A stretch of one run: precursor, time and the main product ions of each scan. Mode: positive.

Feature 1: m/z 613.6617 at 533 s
| m/z | rel. int. |
|---|---|
| 212.238 | 10 |
| 230.248 | 8 |
| 384.421 | 100 |
| 385.424 | 28 |
| 386.427 | 4 |

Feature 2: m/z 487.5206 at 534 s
| m/z | rel. int. |
|---|---|
| 230.248 | 100 |
| 231.252 | 15 |
| 258.279 | 96 |
| 259.283 | 16 |

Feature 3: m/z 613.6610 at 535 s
| m/z | rel. int. |
|---|---|
| 212.238 | 11 |
| 230.248 | 8 |
| 384.421 | 100 |
| 385.424 | 26 |
| 386.427 | 4 |

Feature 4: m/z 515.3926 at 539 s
| m/z | rel. int. |
|---|---|
| 200.239 | 1 |
| 230.247 | 3 |
| 240.271 | 1 |
| 258.280 | 26 |
| 259.285 | 5 |
| 286.310 | 2 |
| 287.313 | 1 |
| 339.155 | 1 |
| 515.393 | 100 |

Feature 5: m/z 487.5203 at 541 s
| m/z | rel. int. |
|---|---|
| 212.237 | 8 |
| 230.248 | 91 |
| 231.251 | 14 |
| 240.271 | 4 |
| 258.280 | 100 |
| 259.282 | 16 |
| 270.244 | 6 |
| 298.277 | 5 |

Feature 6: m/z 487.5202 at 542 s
| m/z | rel. int. |
|---|---|
| 212.238 | 8 |
| 230.249 | 87 |
| 231.252 | 15 |
| 258.279 | 100 |
| 259.282 | 20 |
| 270.247 | 4 |
| 298.272 | 4 |

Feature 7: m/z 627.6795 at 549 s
| m/z | rel. int. |
|---|---|
| 226.254 | 11 |
| 230.249 | 9 |
| 311.125 | 3 |
| 339.160 | 3 |
| 398.437 | 100 |
| 399.439 | 34 |
| 400.444 | 4 |
| 624.033 | 5 |

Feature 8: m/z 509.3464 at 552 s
| m/z | rel. int. |
|---|---|
| 142.937 | 3 |
| 230.251 | 7 |
| 258.278 | 5 |
| 277.145 | 3 |
| 339.162 | 4 |
| 507.443 | 3 |
| 509.344 | 100 |

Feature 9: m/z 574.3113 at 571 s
| m/z | rel. int. |
|---|---|
| 116.017 | 100 |
| 147.116 | 16 |
| 242.989 | 15 |
| 259.169 | 14 |
| 291.114 | 17 |
| 299.051 | 19 |
| 347.177 | 44 |
| 361.140 | 27 |
| 368.146 | 13 |
| 403.240 | 18 |
| 417.200 | 18 |
| 431.145 | 15 |
| 445.198 | 57 |
| 446.201 | 16 |
| 487.208 | 26 |
| 543.269 | 99 |
| 544.273 | 36 |
| 574.314 | 18 |

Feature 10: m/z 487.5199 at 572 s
| m/z | rel. int. |
|---|---|
| 230.248 | 97 |
| 231.253 | 15 |
| 258.280 | 100 |
| 259.283 | 22 |
| 485.379 | 3 |

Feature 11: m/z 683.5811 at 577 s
| m/z | rel. int. |
|---|---|
| 353.285 | 100 |
| 354.288 | 24 |
| 355.286 | 6 |

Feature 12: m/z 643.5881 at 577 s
| m/z | rel. int. |
|---|---|
| 121.014 | 4 |
| 137.009 | 7 |
| 153.003 | 9 |
| 155.019 | 5 |
| 171.014 | 18 |
| 212.238 | 4 |
| 230.249 | 8 |
| 240.268 | 3 |
| 391.307 | 13 |
| 392.307 | 4 |
| 412.452 | 100 |
| 413.455 | 29 |
| 414.457 | 5 |
| 643.587 | 8 |

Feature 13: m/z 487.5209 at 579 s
| m/z | rel. int. |
|---|---|
| 212.235 | 4 |
| 230.249 | 90 |
| 231.251 | 17 |
| 240.270 | 4 |
| 258.280 | 100 |
| 259.284 | 16 |

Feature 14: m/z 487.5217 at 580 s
| m/z | rel. int. |
|---|---|
| 230.248 | 96 |
| 231.250 | 17 |
| 258.280 | 100 |
| 259.283 | 16 |
| 260.285 | 3 |

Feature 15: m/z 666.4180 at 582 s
| m/z | rel. int. |
|---|---|
| 240.271 | 4 |
| 258.281 | 10 |
| 412.453 | 100 |
| 413.455 | 19 |
| 664.441 | 3 |
| 666.415 | 8 |

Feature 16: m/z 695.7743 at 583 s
| m/z | rel. int. |
|---|---|
| 230.246 | 4 |
| 258.275 | 5 |
| 307.263 | 9 |
| 360.325 | 100 |
| 361.324 | 25 |
| 412.452 | 40 |
| 413.454 | 13 |
| 541.371 | 4 |
| 695.770 | 33 |

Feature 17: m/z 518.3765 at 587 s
| m/z | rel. int. |
|---|---|
| 200.240 | 6 |
| 230.251 | 14 |
| 258.279 | 100 |
| 259.282 | 26 |
| 286.313 | 13 |
| 305.130 | 7 |
| 339.156 | 7 |
| 361.191 | 30 |
| 362.196 | 7 |
| 417.254 | 20 |
| 418.261 | 5 |
| 473.317 | 8 |
| 477.299 | 51 |
| 478.304 | 12 |
| 479.304 | 6 |

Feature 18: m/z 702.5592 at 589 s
| m/z | rel. int. |
|---|---|
| 127.038 | 4 |
| 228.271 | 3 |
| 230.205 | 4 |
| 230.248 | 100 |
| 231.253 | 10 |
| 307.266 | 4 |
| 339.153 | 6 |
| 412.455 | 13 |
| 477.300 | 13 |
| 478.296 | 5 |
| 699.471 | 7 |
| 700.462 | 7 |

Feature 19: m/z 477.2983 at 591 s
| m/z | rel. int. |
|---|---|
| 99.046 | 4 |
| 126.944 | 5 |
| 230.251 | 4 |
| 235.050 | 5 |
| 291.117 | 7 |
| 311.133 | 6 |
| 347.182 | 10 |
| 348.184 | 5 |
| 477.299 | 100 |

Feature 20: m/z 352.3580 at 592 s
| m/z | rel. int. |
|---|---|
| 82.066 | 5 |
| 100.077 | 12 |
| 310.353 | 5 |
| 312.322 | 8 |
| 338.342 | 8 |
| 352.359 | 100 |

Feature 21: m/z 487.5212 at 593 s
| m/z | rel. int. |
|---|---|
| 230.248 | 99 |
| 231.254 | 17 |
| 258.279 | 100 |
| 259.281 | 19 |
| 265.062 | 15 |
| 321.126 | 29 |
| 377.188 | 41 |
| 378.192 | 7 |
| 433.252 | 9 |

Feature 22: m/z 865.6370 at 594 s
| m/z | rel. int. |
|---|---|
| 89.060 | 1 |
| 307.264 | 2 |
| 308.265 | 3 |
| 309.273 | 1 |
| 339.164 | 1 |
| 412.454 | 1 |
| 477.299 | 1 |
| 862.559 | 1 |
| 863.071 | 1 |
| 863.586 | 1 |
| 865.637 | 100 |

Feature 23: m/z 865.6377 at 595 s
| m/z | rel. int. |
|---|---|
| 230.246 | 1 |
| 307.264 | 5 |
| 308.264 | 2 |
| 311.126 | 1 |
| 412.451 | 4 |
| 414.456 | 1 |
| 477.297 | 2 |
| 862.560 | 4 |
| 863.071 | 3 |
| 863.564 | 2 |
| 864.071 | 1 |
| 865.636 | 100 |

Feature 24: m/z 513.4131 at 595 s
| m/z | rel. int. |
|---|---|
| 200.233 | 1 |
| 212.236 | 2 |
| 230.249 | 4 |
| 240.267 | 3 |
| 243.192 | 1 |
| 258.279 | 25 |
| 259.284 | 3 |
| 270.249 | 2 |
| 271.227 | 1 |
| 286.311 | 4 |
| 298.273 | 5 |
| 326.309 | 2 |
| 408.417 | 3 |
| 477.294 | 2 |
| 510.353 | 2 |
| 511.351 | 2 |
| 513.414 | 100 |

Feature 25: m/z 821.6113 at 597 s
| m/z | rel. int. |
|---|---|
| 230.249 | 1 |
| 307.262 | 2 |
| 308.270 | 1 |
| 412.453 | 2 |
| 477.295 | 1 |
| 818.534 | 4 |
| 819.031 | 3 |
| 819.544 | 2 |
| 820.039 | 1 |
| 821.612 | 100 |

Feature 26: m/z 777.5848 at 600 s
| m/z | rel. int. |
|---|---|
| 307.264 | 2 |
| 774.510 | 5 |
| 775.009 | 5 |
| 775.514 | 3 |
| 776.004 | 1 |
| 777.584 | 100 |

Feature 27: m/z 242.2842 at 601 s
| m/z | rel. int. |
|---|---|
| 70.066 | 3 |
| 200.238 | 4 |
| 240.268 | 13 |
| 242.284 | 100 |

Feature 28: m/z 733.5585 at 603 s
| m/z | rel. int. |
|---|---|
| 127.039 | 1 |
| 199.060 | 1 |
| 230.248 | 1 |
| 307.263 | 1 |
| 308.264 | 1 |
| 581.358 | 1 |
| 581.858 | 1 |
| 730.481 | 9 |
| 730.984 | 7 |
| 731.488 | 5 |
| 731.986 | 1 |
| 733.558 | 100 |

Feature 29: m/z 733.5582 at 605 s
| m/z | rel. int. |
|---|---|
| 127.037 | 3 |
| 133.085 | 2 |
| 228.271 | 2 |
| 230.248 | 23 |
| 231.252 | 3 |
| 307.263 | 5 |
| 308.270 | 3 |
| 311.131 | 3 |
| 339.163 | 2 |
| 409.294 | 2 |
| 453.325 | 3 |
| 730.484 | 54 |
| 730.987 | 54 |
| 731.491 | 27 |
| 731.539 | 14 |
| 731.984 | 8 |
| 733.557 | 100 |

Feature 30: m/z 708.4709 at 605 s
| m/z | rel. int. |
|---|---|
| 89.057 | 5 |
| 127.040 | 5 |
| 133.087 | 5 |
| 177.115 | 3 |
| 200.237 | 4 |
| 230.252 | 3 |
| 245.226 | 3 |
| 258.278 | 5 |
| 263.237 | 5 |
| 307.263 | 32 |
| 308.266 | 8 |
| 323.266 | 4 |
| 368.191 | 3 |
| 541.369 | 5 |
| 559.348 | 8 |
| 559.847 | 4 |
| 706.475 | 7 |
| 708.470 | 100 |

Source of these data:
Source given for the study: food metagenome
Instrument: maXis
This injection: method: C18 reverse phase, positive ESI, maXis Impact HD; extract: ethanol-water (9:1)
Title: GFOP - Food - Plate1-26;28
Tags: Food, Global FoodOmics, GFOP, Beverage
